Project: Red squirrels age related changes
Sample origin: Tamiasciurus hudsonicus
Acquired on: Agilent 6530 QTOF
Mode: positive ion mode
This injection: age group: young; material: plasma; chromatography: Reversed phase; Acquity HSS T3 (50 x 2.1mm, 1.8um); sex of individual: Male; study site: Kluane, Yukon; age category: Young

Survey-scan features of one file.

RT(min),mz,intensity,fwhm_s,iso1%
0.23,158.965,3.5e3,5,-
0.49,141.006,6.8e3,3,-
0.49,99.980,4.1e3,4,-
0.51,114.988,1.4e4,3,-
0.51,128.019,1.2e4,3,-
0.51,68.983,1.0e4,3,-
0.51,142.034,8.8e3,4,-
0.51,66.020,8.7e3,4,-
0.51,167.013,6.1e3,4,-
0.51,156.014,4.8e3,3,20
0.51,160.993,4.6e3,3,-
0.51,241.997,3.8e3,2,-
0.52,225.988,2.2e4,3,-
0.52,224.990,2.0e4,3,-
0.52,265.016,1.0e4,3,-
0.52,198.941,7.4e3,3,21
0.52,239.968,7.2e3,3,-
0.52,266.017,3.7e3,3,-
0.52,133.097,2.1e4,3,-
0.52,116.071,1.0e4,2,-
0.52,130.087,7.4e3,2,-
0.52,115.086,5.5e3,3,-
0.53,64.016,1.3e4,3,-
0.53,146.165,7.9e3,6,-
0.53,250.950,7.1e3,2,-
0.53,203.223,3.5e3,3,-
0.54,204.958,1.6e4,2,17
0.54,340.933,1.5e4,2,-
0.54,476.907,1.3e4,3,22
0.54,544.894,1.3e4,2,-
0.54,612.884,1.2e4,2,-
0.54,680.868,1.2e4,2,-
0.54,424.896,4.2e3,2,-
0.55,906.824,1.5e4,2,-
0.55,155.079,5.4e3,4,-
0.55,327.053,5.3e3,3,-
0.55,313.036,5.2e3,3,-
0.55,169.095,4.3e3,4,-
0.56,294.939,2.1e4,3,-
0.56,436.871,1.9e4,2,-
0.56,446.888,5.2e3,2,-
0.56,378.901,5.1e3,2,-
0.56,174.939,4.1e3,2,-
0.56,106.951,3.4e3,3,-
0.57,352.900,1.2e4,2,-
0.57,191.077,1.2e4,3,-
0.57,410.860,9.8e3,3,-
0.57,177.062,8.3e3,4,-
0.57,342.870,7.6e3,2,-
0.57,274.881,5.2e3,4,-
0.57,148.936,4.4e3,4,-
0.57,344.867,4.3e3,2,-
0.57,234.897,3.7e3,2,-
0.58,82.946,2.0e4,4,-
0.58,208.892,1.4e4,4,-
0.58,266.850,7.4e3,3,-
0.58,264.853,6.6e3,3,-
0.58,392.796,5.6e3,3,-
0.58,200.041,4.5e3,3,-
0.58,390.798,4.4e3,3,-
0.58,450.754,4.2e3,3,-
0.59,254.824,6.7e3,3,-
0.59,138.907,6.6e3,3,-
0.59,258.819,5.0e3,3,-
0.59,382.768,4.9e3,3,-
0.59,440.726,4.7e3,3,-
0.59,96.922,4.4e3,4,-
0.59,324.808,4.3e3,3,-
0.59,140.904,4.3e3,3,-
0.59,442.722,3.5e3,3,-
0.59,384.764,3.4e3,3,-
0.59,508.713,3.4e3,2,-
0.60,348.079,1.7e4,2,-
0.60,197.100,4.1e3,3,-
0.64,494.825,8.7e3,2,-
0.64,430.678,4.9e3,2,-
0.64,314.757,4.8e3,2,-
0.64,432.675,4.0e3,2,-
0.65,262.987,1.7e4,3,-
0.65,198.840,1.4e4,3,-
0.65,279.170,1.3e4,3,-
0.65,320.943,1.1e4,2,-
0.65,316.090,1.1e4,2,-
0.65,378.906,9.7e3,3,-
0.65,254.801,6.8e3,2,-
0.65,175.035,6.0e3,3,-
0.65,496.821,5.4e3,2,-
0.65,258.795,4.7e3,3,-
0.65,374.716,4.2e3,2,-
0.65,59.056,4.1e3,3,-
0.65,312.761,3.2e3,2,-
0.66,318.046,2.1e4,3,-
0.66,150.053,1.4e4,3,-
0.66,181.007,1.4e4,2,-
0.66,223.070,1.3e4,3,9
0.66,90.035,1.2e4,3,-
0.66,320.207,1.2e4,3,-
0.66,129.044,8.8e3,3,-
0.66,241.079,5.7e3,2,-
0.66,172.035,5.4e3,3,-
0.66,145.027,3.2e3,3,-
0.67,195.146,9.3e3,2,-
0.67,217.045,5.7e3,4,-
0.67,207.146,4.6e3,2,-
0.67,104.049,3.2e3,3,-
0.67,173.020,2.2e4,3,-
0.67,283.140,1.7e4,2,14
0.67,427.076,1.6e4,3,18
0.67,219.145,1.3e4,2,-
0.67,324.093,1.3e4,2,-
0.67,276.096,1.1e4,3,-
0.67,160.012,1.0e4,2,-
0.67,237.157,9.7e3,2,-
0.67,115.017,8.3e3,2,-
0.67,298.080,7.1e3,3,-
0.67,244.059,5.9e3,2,-
0.67,361.146,5.7e3,2,-
0.67,471.042,5.5e3,3,23
0.67,233.162,5.5e3,3,-
0.67,493.025,4.3e3,3,-
0.67,177.135,3.5e3,2,-
0.67,540.961,3.5e3,4,-
0.67,191.078,3.3e3,3,-
0.68,423.044,1.4e4,3,14
0.68,268.029,1.4e4,2,-
0.68,197.066,1.4e4,2,-
0.68,286.099,1.4e4,2,-
0.68,594.181,1.2e4,2,-
0.68,449.059,8.8e3,2,-
0.68,381.057,7.4e3,4,-
0.68,148.959,6.6e3,3,-
0.68,161.069,6.1e3,2,-
0.68,349.080,5.1e3,2,-
0.68,527.142,4.6e3,3,-
0.68,481.147,4.1e3,2,-
0.68,689.202,3.7e3,3,-
0.68,143.093,3.6e3,2,-
0.68,161.109,3.6e3,2,-
0.68,150.974,3.2e3,2,-
0.69,460.186,9.4e3,3,-
0.69,482.167,4.2e3,3,-
0.69,214.032,3.2e3,3,-
0.72,361.046,3.2e3,4,-
0.72,373.008,7.1e3,3,-
0.72,640.994,3.4e3,3,-
0.73,922.993,1.3e4,3,27
0.73,235.157,1.1e4,4,-
0.73,708.976,9.9e3,3,27
0.73,178.995,9.8e3,7,-
0.73,310.105,7.9e3,3,-
0.73,139.003,7.5e3,3,-
0.73,944.972,5.4e3,3,-
0.73,160.998,5.2e3,4,-
0.73,730.959,5.1e3,4,25
0.73,114.057,4.4e3,3,-
0.73,361.158,4.4e3,2,-
0.73,579.107,3.4e3,5,-
0.74,686.993,2.1e4,3,21
0.74,901.005,1.8e4,3,29
0.74,643.029,1.4e4,3,27
0.74,879.024,1.3e4,3,28
0.74,417.053,1.1e4,3,18
0.74,407.034,6.9e3,2,-
0.74,494.964,6.0e3,4,-
0.74,466.976,4.3e3,3,-
0.74,570.947,3.3e3,4,-
0.75,286.114,1.7e4,3,18
0.75,439.036,1.5e4,5,18
0.75,169.052,7.4e3,8,-
0.75,131.082,7.1e3,3,-
0.75,156.066,5.0e3,11,-
0.76,187.050,3.2e3,3,-
0.77,383.109,2.1e4,4,15
0.77,219.021,9.7e3,3,-
0.77,163.112,4.0e3,5,-
0.78,148.979,4.2e3,4,-
0.79,261.009,9.1e3,5,-
0.81,80.947,1.0e4,5,-
0.81,194.022,5.7e3,15,-
0.81,373.023,4.0e3,4,-
0.82,157.011,1.1e4,4,-
0.82,219.024,9.7e3,7,-
0.82,247.017,4.4e3,7,-
0.82,176.105,4.3e3,6,-
0.82,95.009,3.6e3,4,-
0.82,160.129,1.9e4,4,12
0.82,217.068,6.4e3,5,-
0.82,164.919,5.9e3,10,-
0.82,197.005,5.5e3,5,-
0.82,181.008,4.1e3,8,-
0.82,143.030,3.8e3,6,-
0.82,323.002,3.3e3,11,-
0.83,175.001,1.1e4,11,-
0.83,276.107,5.0e3,16,-
0.84,113.023,5.5e3,6,-
0.84,339.089,4.0e3,10,-
0.85,91.038,6.2e3,5,-
0.85,233.979,4.3e3,4,-
0.85,198.091,3.4e3,13,-
0.85,63.043,3.4e3,4,-
